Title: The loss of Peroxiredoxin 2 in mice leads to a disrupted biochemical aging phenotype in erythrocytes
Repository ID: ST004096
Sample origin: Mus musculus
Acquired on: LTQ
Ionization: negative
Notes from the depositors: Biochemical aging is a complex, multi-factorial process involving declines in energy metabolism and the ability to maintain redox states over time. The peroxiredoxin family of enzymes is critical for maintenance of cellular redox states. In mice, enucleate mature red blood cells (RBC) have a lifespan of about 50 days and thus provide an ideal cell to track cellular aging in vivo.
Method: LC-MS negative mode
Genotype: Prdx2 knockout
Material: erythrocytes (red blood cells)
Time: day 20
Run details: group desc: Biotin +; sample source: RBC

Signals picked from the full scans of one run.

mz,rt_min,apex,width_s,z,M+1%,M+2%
768.2,1.57,2.3e3,4,-,-,-
410.0,1.58,1.6e3,4,-,-,-
236.1,1.60,3.1e3,2,-,-,-
647.5,1.60,1.3e3,1,-,-,-
420.2,1.61,1.3e3,5,-,-,-
267.1,1.64,1.8e3,6,-,-,-
330.7,1.64,1.5e3,17,-,-,-
316.5,1.64,1.4e3,6,-,-,-
662.1,1.66,7.0e3,2,1,43,16
193.1,1.66,2.2e3,4,-,-,-
228.2,1.67,3.6e3,3,-,-,-
190.2,1.67,2.9e3,3,-,-,-
300.9,1.67,1.9e3,9,-,-,-
266.4,1.67,1.5e3,3,-,-,-
398.2,1.67,1.9e3,1,1,38,-
365.2,1.67,1.4e3,5,-,-,-
329.3,1.67,1.3e3,6,-,-,-
120.3,1.68,3.3e3,4,-,-,-
156.3,1.68,2.4e3,5,-,-,-
443.0,1.69,3.3e3,2,1,26,-
373.4,1.70,1.3e3,4,-,-,-
662.1,1.70,5.8e3,3,1,35,-
316.8,1.70,1.8e3,3,-,-,-
250.4,1.71,1.3e3,6,-,-,-
390.2,1.72,1.4e3,2,-,-,-
421.0,1.74,2.6e3,3,1,27,-
237.0,1.74,1.3e3,12,-,-,-
530.2,1.74,1.4e3,4,-,-,-
328.7,1.75,1.7e3,14,-,-,-
242.2,1.75,1.4e3,5,-,-,-
541.1,1.79,1.7e3,3,-,-,-
518.6,1.79,1.4e3,3,-,-,-
251.1,1.80,1.7e3,6,-,-,-
189.1,1.82,3.0e3,2,-,-,-
330.3,1.83,1.6e3,3,-,-,-
193.1,1.83,1.5e4,2,1,19,-
387.0,1.83,1.7e3,2,-,-,-
341.2,1.83,1.7e3,2,-,-,-
386.4,1.83,1.5e3,4,-,-,-
192.2,1.85,1.9e3,3,-,-,-
324.9,1.85,1.3e3,6,-,-,-
330.7,1.86,1.6e3,3,-,-,-
270.2,1.86,1.4e3,6,-,-,-
272.2,1.87,2.0e3,5,-,-,-
570.2,1.87,1.4e3,3,-,-,-
239.2,1.88,3.5e3,3,-,-,-
324.0,1.88,2.0e3,2,-,-,-
316.9,1.88,1.8e3,4,-,-,-
435.0,1.89,1.4e4,2,1,29,10
434.1,1.89,2.3e3,2,-,-,-
219.1,1.90,5.9e3,2,-,-,-
268.0,1.90,3.1e3,2,-,-,-
252.3,1.90,1.7e3,2,-,-,-
608.1,1.90,1.6e3,2,-,-,-
383.3,1.90,1.4e3,2,-,-,-
345.0,1.90,1.3e4,2,1,34,8
367.2,1.90,5.3e3,2,1,33,-
170.3,1.90,4.6e3,3,-,-,-
217.1,1.90,4.5e3,3,-,-,-
344.3,1.90,4.0e3,1,-,-,-
562.2,1.90,2.7e3,2,-,-,-
267.2,1.90,2.6e3,4,-,-,-
208.2,1.90,2.5e3,2,-,-,-
210.1,1.90,1.6e3,3,-,-,-
359.1,1.90,1.6e3,3,-,-,-
275.2,1.90,1.5e3,4,-,-,-
366.2,1.90,1.3e3,3,-,-,-
233.2,1.91,4.0e3,3,-,-,-
443.0,1.92,2.8e3,3,1,31,-
223.1,1.93,7.0e3,2,-,-,-
228.4,1.93,3.5e3,3,-,-,-
295.2,1.93,2.3e3,5,-,-,-
330.4,1.93,1.8e3,4,-,-,-
316.4,1.94,1.9e3,6,-,-,-
326.6,1.94,1.4e3,5,-,-,-
429.2,1.95,1.6e3,2,-,-,-
328.4,1.95,1.5e3,5,-,-,-
636.2,1.95,1.3e3,3,-,-,-
221.1,1.96,2.8e3,2,-,-,-
228.9,1.96,6.0e3,11,-,-,-
338.4,1.96,1.4e3,4,-,-,-
178.2,1.97,5.1e3,3,-,-,-
244.8,1.97,3.0e3,12,-,-,-
372.6,1.98,1.5e3,8,1,38,-
286.4,1.99,1.3e3,4,-,-,-
333.6,1.99,1.3e3,7,-,-,-
250.9,2.00,2.4e3,5,-,-,-
266.7,2.00,1.5e3,4,-,-,-
202.2,2.00,1.5e3,7,-,-,-
390.9,2.00,1.3e3,2,-,-,-
120.3,2.01,3.9e3,26,-,-,-
144.3,2.02,3.8e3,14,-,-,-
222.1,2.02,2.3e3,3,-,-,-
298.4,2.02,1.4e3,8,-,-,-
156.5,2.03,3.2e3,14,-,-,-
250.5,2.03,1.9e3,10,-,-,-
204.2,2.03,1.4e3,4,-,-,-
444.1,2.03,1.4e3,4,-,-,-
427.2,2.05,2.1e3,3,-,-,-
443.1,2.06,5.0e3,5,-,-,-
